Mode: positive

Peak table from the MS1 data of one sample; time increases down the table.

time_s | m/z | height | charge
907 | 526.418 | 8.3e0 | -
907 | 142.994 | 3.6e1 | -
907 | 578.563 | 3.3e1 | -
907 | 582.592 | 2.9e1 | -
907 | 648.627 | 2.9e1 | -
907 | 608.629 | 2.5e1 | -
907 | 579.575 | 1.4e1 | -
907 | 124.970 | 1.3e1 | -
907 | 625.646 | 1.3e1 | -
907 | 547.505 | 1.2e1 | -
908 | 576.556 | 2.4e1 | -
908 | 101.968 | 2.2e1 | -
908 | 600.563 | 2.1e1 | -
908 | 623.645 | 1.7e1 | -
908 | 645.611 | 1.3e1 | -
908 | 170.101 | 1.1e1 | -
908 | 284.916 | 4.3e1 | -
908 | 510.507 | 3.4e1 | -
908 | 638.655 | 2.2e1 | -
908 | 506.466 | 2.1e1 | -
908 | 632.608 | 1.7e1 | -
908 | 111.280 | 9.6e0 | -
909 | 114.018 | 3.1e1 | -
909 | 556.588 | 8.5e0 | -
909 | 402.832 | 8.1e0 | -
909 | 522.504 | 3.0e1 | -
909 | 592.588 | 2.9e1 | -
909 | 569.600 | 1.1e1 | -
910 | 536.526 | 3.6e1 | -
910 | 622.632 | 3.2e1 | -
910 | 606.601 | 3.1e1 | -
910 | 156.995 | 2.1e1 | -
910 | 563.529 | 1.8e1 | -
910 | 616.604 | 1.7e1 | -
910 | 112.090 | 1.6e1 | -
910 | 692.702 | 1.4e1 | -
910 | 103.963 | 1.4e1 | -
910 | 555.563 | 1.1e1 | -
910 | 110.021 | 2.9e1 | -
910 | 610.628 | 2.5e1 | -
910 | 588.565 | 2.5e1 | -
910 | 494.476 | 2.4e1 | -
910 | 678.685 | 1.7e1 | -
910 | 215.891 | 1.2e1 | -
910 | 540.208 | 9.1e0 | -
910 | 637.297 | 9.1e0 | -
911 | 564.553 | 3.6e1 | -
911 | 548.533 | 3.1e1 | -
911 | 535.508 | 2.4e1 | -
911 | 101.509 | 4.6e1 | -
911 | 302.900 | 1.8e1 | -
911 | 690.687 | 1.4e1 | -
911 | 543.210 | 1.3e1 | -
912 | 103.959 | 2.0e1 | -
912 | 117.962 | 2.5e1 | -
912 | 569.607 | 9.8e0 | -
912 | 124.094 | 7.1e0 | -
913 | 223.996 | 4.6e1 | -
913 | 465.267 | 2.7e1 | -
913 | 715.192 | 2.1e1 | -
913 | 561.533 | 2.0e1 | -
913 | 601.539 | 1.5e1 | -
913 | 158.972 | 1.4e1 | -
913 | 611.646 | 1.3e1 | -
913 | 178.994 | 1.1e1 | -
913 | 691.677 | 1.1e1 | -
913 | 108.515 | 7.1e0 | -
913 | 550.530 | 4.0e1 | -
913 | 562.539 | 3.0e1 | 1
913 | 574.546 | 2.4e1 | -
913 | 549.529 | 2.0e1 | -
913 | 109.518 | 1.4e1 | -
914 | 620.624 | 4.5e1 | -
914 | 596.622 | 3.0e1 | -
914 | 648.644 | 2.6e1 | -
914 | 539.203 | 2.1e1 | -
914 | 313.912 | 1.9e1 | -
914 | 539.552 | 1.9e1 | -
914 | 635.648 | 1.3e1 | -
914 | 550.539 | 4.1e1 | -
914 | 634.629 | 3.2e1 | -
914 | 604.572 | 3.2e1 | 1
914 | 644.612 | 2.0e1 | -
914 | 631.591 | 1.6e1 | -
914 | 663.653 | 1.3e1 | -
915 | 566.572 | 3.6e1 | -
915 | 590.569 | 3.3e1 | -
915 | 102.511 | 1.7e1 | -
915 | 354.938 | 1.0e1 | -
915 | 363.821 | 7.1e0 | -
915 | 624.643 | 2.5e1 | -
915 | 602.567 | 2.1e1 | -
915 | 677.686 | 1.5e1 | -
915 | 716.718 | 8.1e0 | -
916 | 520.493 | 4.0e1 | -
916 | 676.668 | 2.1e1 | -
916 | 570.612 | 1.1e1 | -
916 | 112.269 | 7.3e0 | -
916 | 142.990 | 4.5e1 | -
916 | 538.546 | 4.4e1 | 1
916 | 662.658 | 2.3e1 | -
916 | 136.021 | 1.7e1 | -
916 | 584.496 | 1.4e1 | -
916 | 215.894 | 1.1e1 | -
917 | 636.660 | 3.0e1 | -
917 | 537.530 | 2.0e1 | -
917 | 562.546 | 3.8e1 | -
917 | 580.588 | 3.8e1 | 1
917 | 525.524 | 2.7e1 | -
917 | 660.648 | 2.3e1 | -
917 | 665.657 | 1.4e1 | -
917 | 102.095 | 1.1e1 | -
918 | 138.979 | 3.5e1 | -
918 | 494.474 | 2.4e1 | -
918 | 544.489 | 1.8e1 | -
918 | 201.983 | 1.1e1 | -
918 | 142.992 | 3.3e1 | -
918 | 560.520 | 3.2e1 | -
918 | 453.790 | 3.0e1 | -
918 | 526.535 | 2.8e1 | -
918 | 498.513 | 2.2e1 | -
918 | 572.525 | 2.0e1 | -
918 | 532.495 | 1.9e1 | -
919 | 512.518 | 2.7e1 | -
919 | 543.212 | 2.4e1 | -
919 | 302.902 | 1.5e1 | -
919 | 183.974 | 1.2e1 | -
919 | 565.562 | 2.8e1 | -
919 | 672.637 | 1.8e1 | -
919 | 555.562 | 1.8e1 | -
919 | 112.969 | 1.0e1 | -
920 | 644.609 | 2.4e1 | -
920 | 110.020 | 2.2e1 | -
920 | 647.650 | 2.0e1 | -
920 | 108.519 | 1.2e1 | -
920 | 105.955 | 9.0e0 | -
920 | 551.533 | 2.4e1 | -
920 | 185.988 | 1.2e1 | -
920 | 465.254 | 1.0e1 | -
920 | 442.436 | 7.1e0 | -
921 | 522.509 | 3.8e1 | -
921 | 510.503 | 3.3e1 | -
921 | 482.477 | 2.7e1 | -
921 | 656.621 | 1.5e1 | -
921 | 284.919 | 4.2e1 | -
921 | 508.285 | 3.0e1 | -
921 | 602.570 | 2.7e1 | -
921 | 509.491 | 1.7e1 | -
921 | 637.636 | 1.7e1 | -
921 | 559.491 | 1.3e1 | -
921 | 111.928 | 1.1e1 | -
922 | 142.997 | 4.4e1 | -
922 | 576.556 | 3.9e1 | 1
922 | 508.492 | 3.0e1 | -
922 | 506.472 | 2.3e1 | -
922 | 642.593 | 2.1e1 | -
922 | 663.649 | 1.5e1 | -
922 | 500.525 | 1.0e1 | -
922 | 244.891 | 1.9e1 | -
922 | 530.467 | 1.7e1 | -
922 | 631.600 | 1.5e1 | -
922 | 505.264 | 1.3e1 | -
923 | 541.214 | 4.2e1 | -
923 | 604.583 | 3.7e1 | -
923 | 624.633 | 3.1e1 | -
923 | 518.476 | 2.2e1 | -
923 | 689.687 | 1.4e1 | -
923 | 288.912 | 7.1e0 | -
923 | 138.983 | 3.5e1 | -
923 | 520.495 | 3.0e1 | -
923 | 662.670 | 2.9e1 | -
923 | 109.521 | 1.0e1 | -
923 | 247.882 | 8.1e0 | -
924 | 620.608 | 3.8e1 | -
924 | 256.913 | 2.3e1 | -
924 | 302.907 | 1.5e1 | -
924 | 589.558 | 1.2e1 | -
924 | 183.963 | 9.1e0 | -
924 | 103.960 | 2.1e1 | -
924 | 603.572 | 1.9e1 | -
924 | 302.983 | 1.5e1 | -
924 | 224.992 | 1.1e1 | -
925 | 286.913 | 1.8e1 | -
925 | 494.826 | 1.5e1 | -
925 | 124.967 | 1.1e1 | -
925 | 646.634 | 3.3e1 | -
925 | 666.694 | 2.2e1 | -
926 | 165.994 | 3.1e1 | -
926 | 535.512 | 2.4e1 | -
926 | 449.272 | 1.6e1 | -
926 | 698.682 | 1.3e1 | -
926 | 500.536 | 9.1e0 | -
926 | 111.785 | 8.1e0 | -
926 | 618.602 | 4.5e1 | -
926 | 596.616 | 3.3e1 | -
926 | 492.463 | 1.5e1 | -
926 | 478.437 | 8.7e0 | -
927 | 524.519 | 4.6e1 | 1
927 | 510.510 | 3.2e1 | -
927 | 508.484 | 2.8e1 | -
927 | 607.590 | 2.1e1 | -
927 | 541.567 | 1.9e1 | -
927 | 655.601 | 1.2e1 | -
928 | 468.451 | 1.6e1 | -
928 | 156.991 | 1.4e1 | -
928 | 504.460 | 1.4e1 | -
928 | 137.970 | 1.1e1 | -
928 | 554.567 | 4.1e1 | -
928 | 142.992 | 3.1e1 | -
928 | 660.652 | 2.9e1 | -
928 | 579.581 | 2.3e1 | -
928 | 677.682 | 2.2e1 | -
928 | 676.674 | 2.1e1 | -
928 | 313.909 | 1.9e1 | -
928 | 633.645 | 1.9e1 | -
928 | 167.992 | 1.5e1 | -
928 | 182.193 | 1.4e1 | -
928 | 570.601 | 1.3e1 | -
928 | 517.456 | 7.1e0 | -
929 | 628.596 | 2.9e1 | -
929 | 136.027 | 2.3e1 | -
929 | 549.524 | 2.3e1 | -
929 | 603.561 | 2.2e1 | -
929 | 670.615 | 1.7e1 | -
929 | 112.086 | 1.6e1 | -
929 | 606.601 | 4.1e1 | -
929 | 594.597 | 3.9e1 | 1
929 | 146.983 | 3.1e1 | -
929 | 561.521 | 2.2e1 | -
929 | 314.275 | 1.6e1 | -
930 | 589.543 | 2.5e1 | -
930 | 467.277 | 2.4e1 | -
930 | 494.476 | 2.3e1 | -
930 | 523.502 | 2.0e1 | -
930 | 500.520 | 1.1e1 | -
930 | 602.566 | 3.7e1 | -
930 | 338.347 | 2.8e1 | -
930 | 482.481 | 2.1e1 | -
931 | 596.606 | 4.0e1 | -
931 | 534.515 | 3.3e1 | -
931 | 706.717 | 1.2e1 | -
931 | 485.507 | 9.1e0 | -
931 | 109.520 | 7.1e0 | -
931 | 540.551 | 4.3e1 | -
931 | 582.593 | 3.9e1 | -
931 | 567.573 | 2.7e1 | -
931 | 715.208 | 2.0e1 | -
931 | 102.088 | 1.9e1 | -
931 | 558.504 | 1.7e1 | -
931 | 256.918 | 1.3e1 | -
931 | 110.017 | 1.3e1 | -
932 | 138.984 | 3.0e1 | -
932 | 637.660 | 2.4e1 | -
932 | 496.493 | 2.4e1 | -
932 | 635.621 | 2.1e1 | -
932 | 113.967 | 1.5e1 | -
932 | 506.476 | 2.1e1 | -
932 | 645.623 | 1.4e1 | -
932 | 705.714 | 1.1e1 | -
932 | 728.715 | 1.0e1 | -
933 | 562.543 | 4.5e1 | -
933 | 284.916 | 3.7e1 | -
933 | 114.021 | 2.2e1 | -
933 | 584.613 | 2.0e1 | -
933 | 314.282 | 1.8e1 | -
933 | 664.668 | 2.7e1 | -
933 | 537.529 | 2.5e1 | -
933 | 651.661 | 2.4e1 | -
934 | 546.508 | 2.8e1 | -
934 | 658.640 | 2.7e1 | -
934 | 672.656 | 2.4e1 | -
934 | 512.527 | 3.3e1 | -
934 | 510.508 | 3.2e1 | -
934 | 581.596 | 2.6e1 | -
934 | 690.694 | 2.3e1 | -
934 | 286.918 | 1.7e1 | -
934 | 698.667 | 1.2e1 | -
934 | 157.082 | 9.8e0 | -
935 | 526.535 | 3.5e1 | 1
935 | 647.631 | 2.4e1 | -
935 | 537.516 | 2.4e1 | -
935 | 572.514 | 1.8e1 | -
935 | 470.485 | 1.7e1 | -
935 | 507.474 | 1.3e1 | -
935 | 581.585 | 2.3e1 | -
935 | 482.472 | 2.2e1 | -
935 | 137.967 | 1.1e1 | -
936 | 622.626 | 4.6e1 | -
936 | 577.551 | 2.8e1 | -
936 | 138.981 | 2.8e1 | -
936 | 509.500 | 1.9e1 | -
936 | 147.948 | 1.1e1 | -
936 | 694.619 | 9.1e0 | -
936 | 524.529 | 4.5e1 | -
936 | 648.639 | 4.4e1 | -
936 | 642.600 | 2.4e1 | -
936 | 573.513 | 1.9e1 | -
937 | 650.652 | 4.2e1 | -
937 | 668.610 | 2.1e1 | -
937 | 273.164 | 1.4e1 | -
937 | 101.971 | 1.1e1 | -
937 | 171.149 | 9.1e0 | -
937 | 145.958 | 4.6e1 | -
937 | 631.597 | 2.5e1 | -
937 | 625.658 | 1.5e1 | -
937 | 495.461 | 1.4e1 | -
937 | 112.086 | 1.3e1 | -
938 | 588.546 | 3.6e1 | -
938 | 692.701 | 2.7e1 | -
938 | 686.654 | 2.0e1 | -
938 | 547.496 | 1.7e1 | -
938 | 110.020 | 1.7e1 | -
938 | 478.429 | 7.1e0 | -
938 | 563.547 | 3.0e1 | -
938 | 603.568 | 2.4e1 | -
938 | 244.886 | 2.0e1 | -
938 | 103.958 | 1.8e1 | -
939 | 630.602 | 3.9e1 | -
939 | 553.561 | 3.5e1 | -
939 | 610.636 | 3.3e1 | -
939 | 674.663 | 3.0e1 | -
939 | 600.547 | 2.3e1 | -
939 | 541.556 | 1.7e1 | -
939 | 244.893 | 1.5e1 | -
939 | 157.097 | 1.2e1 | -
939 | 633.618 | 3.0e1 | -
939 | 703.673 | 1.5e1 | -
939 | 113.970 | 1.3e1 | -
939 | 170.101 | 9.1e0 | -
940 | 596.624 | 4.3e1 | -
940 | 339.347 | 4.2e1 | -
940 | 562.530 | 4.2e1 | -
940 | 638.651 | 3.9e1 | -
940 | 115.967 | 3.0e1 | -
940 | 595.585 | 2.6e1 | -
940 | 663.652 | 2.1e1 | -
940 | 114.014 | 1.7e1 | -
940 | 927.243 | 1.6e1 | -
940 | 470.483 | 1.5e1 | -
940 | 509.476 | 1.5e1 | -
940 | 618.602 | 4.5e1 | -
940 | 520.484 | 3.0e1 | -
940 | 559.498 | 1.3e1 | -
940 | 716.691 | 1.2e1 | -
940 | 454.429 | 1.1e1 | -
941 | 624.650 | 3.9e1 | -
941 | 385.356 | 2.1e1 | -
941 | 429.416 | 1.9e1 | -
941 | 644.607 | 3.5e1 | -
941 | 245.885 | 3.0e1 | -
941 | 663.665 | 2.1e1 | -
941 | 110.024 | 1.1e1 | -
941 | 113.523 | 1.1e1 | -
941 | 149.029 | 9.1e0 | -
942 | 658.633 | 3.1e1 | -
942 | 539.549 | 2.9e1 | -
942 | 553.548 | 2.8e1 | -
942 | 575.538 | 1.9e1 | -
942 | 535.511 | 1.9e1 | -
942 | 102.096 | 1.4e1 | -
942 | 504.469 | 1.2e1 | -
942 | 102.507 | 8.7e0 | -
942 | 572.524 | 2.3e1 | -
942 | 494.480 | 1.9e1 | -
943 | 548.520 | 4.6e1 | -
943 | 634.637 | 4.4e1 | -
943 | 646.625 | 3.8e1 | -
943 | 660.648 | 3.7e1 | -
943 | 842.528 | 3.3e1 | -
943 | 672.653 | 3.1e1 | -
943 | 611.636 | 2.2e1 | -
943 | 698.662 | 1.8e1 | -
943 | 541.214 | 1.5e1 | -
943 | 492.459 | 1.5e1 | -
943 | 701.675 | 1.1e1 | -
943 | 602.577 | 3.9e1 | -
943 | 565.545 | 3.4e1 | -
943 | 533.480 | 1.7e1 | -
944 | 313.275 | 4.0e1 | -
944 | 763.449 | 3.7e1 | -
944 | 146.983 | 3.4e1 | -
944 | 652.669 | 3.0e1 | -
944 | 273.267 | 1.0e1 | -
944 | 449.373 | 6.0e0 | -
944 | 273.176 | 1.9e1 | -
944 | 716.195 | 1.3e1 | -
944 | 183.967 | 1.1e1 | -
944 | 454.442 | 7.1e0 | -
945 | 182.966 | 4.6e1 | -
945 | 540.551 | 4.4e1 | -
945 | 588.546 | 4.2e1 | -
945 | 650.657 | 3.9e1 | -
945 | 651.647 | 2.7e1 | -
945 | 589.549 | 2.7e1 | -
945 | 138.982 | 1.6e1 | -
945 | 639.161 | 1.2e1 | -
945 | 746.744 | 9.1e0 | -
945 | 616.589 | 4.3e1 | -
945 | 704.692 | 2.9e1 | -
945 | 688.679 | 2.8e1 | -
